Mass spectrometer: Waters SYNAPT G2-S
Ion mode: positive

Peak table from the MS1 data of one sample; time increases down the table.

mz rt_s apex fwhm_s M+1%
175.123 596 2.3e2 36 -
279.155 596 2.0e2 56 -
171.100 600 9.9e2 95 -
166.098 600 7.2e2 127 -
231.121 600 6.0e2 163 -
379.113 600 5.0e2 16 -
361.147 600 4.8e2 79 -
245.137 600 4.2e2 52 -
447.101 600 2.8e2 16 -
316.180 600 2.5e2 36 -
263.162 600 2.5e2 47 -
175.035 600 2.3e2 52 -
178.098 600 2.1e2 23 -
165.049 600 1.9e2 48 -
177.102 600 1.9e2 163 -
236.168 604 6.9e2 140 -
216.128 604 5.6e2 119 -
302.077 604 4.3e2 124 -
265.142 604 3.3e2 60 -
136.076 604 2.5e2 106 -
192.138 604 2.4e2 67 -
165.139 604 2.1e2 56 -
280.191 604 1.9e2 33 -
323.147 604 1.5e2 41 -
199.181 609 1.1e3 117 -
363.251 609 9.2e2 15 -
284.296 609 8.3e2 23 -
696.646 609 5.2e2 16 -
177.114 609 4.7e2 67 -
383.317 609 4.4e2 20 -
150.091 609 3.2e2 56 -
162.112 609 2.7e2 36 -
124.077 609 2.3e2 36 -
293.210 609 2.2e2 72 -
277.141 609 1.8e2 41 -
362.926 612 1.6e3 119 -
146.981 612 7.7e2 55 -
174.938 612 4.5e2 150 -
167.080 612 3.4e2 139 -
336.837 612 2.9e2 83 -
299.183 612 2.8e2 31 -
181.095 612 2.2e2 31 -
427.340 615 2.2e3 20 -
495.339 615 1.4e3 15 -
471.364 615 1.3e3 15 -
230.143 615 1.2e3 162 -
332.331 615 4.7e2 99 -
488.872 615 3.9e2 131 -
368.871 615 3.7e2 84 -
634.875 615 3.6e2 84 -
770.849 615 2.9e2 80 -
166.135 615 2.6e2 99 -
133.077 615 2.6e2 52 -
611.184 615 2.5e2 55 -
269.138 615 2.3e2 43 -
100.077 615 2.0e2 67 -
267.121 615 1.7e2 47 -
220.115 615 1.5e2 39 -
360.363 615 1.5e2 28 -
329.193 620 4.3e2 91 -
166.110 620 3.9e2 20 -
359.204 620 3.1e2 151 -
221.116 620 2.6e2 80 -
163.123 620 2.4e2 213 -
190.109 620 2.2e2 76 -
308.206 620 1.5e2 23 -
152.119 623 5.6e2 95 -
190.098 623 2.6e2 127 -
191.129 623 2.4e2 39 -
556.861 623 2.0e2 21 -
150.978 623 2.0e2 47 -
524.358 628 1.7e3 31 -
165.103 628 3.7e2 75 -
214.112 628 3.3e2 75 -
157.085 632 3.8e2 52 -
295.152 632 2.6e2 32 -
385.287 632 1.9e2 20 -
718.840 632 1.9e2 55 -
429.238 636 1.3e3 15 -
529.409 636 1.2e3 28 -
149.024 636 2.0e2 36 -
317.121 640 6.5e2 24 -
397.326 640 5.2e2 20 -
231.117 640 2.8e2 40 -
161.018 640 2.5e2 47 -
553.381 643 1.3e3 20 -
218.109 643 7.9e2 242 -
283.224 643 3.3e2 91 -
118.065 643 3.2e2 36 -
271.115 643 3.2e2 62 -
258.138 643 3.1e2 100 -
229.105 648 4.4e2 158 -
305.156 648 4.3e2 67 -
270.978 648 4.0e2 122 -
329.230 648 3.3e2 28 -
175.099 648 2.3e2 72 -
231.084 648 1.9e2 47 -
631.562 648 1.9e2 47 -
415.274 648 1.8e2 28 -
188.117 648 1.2e2 39 -
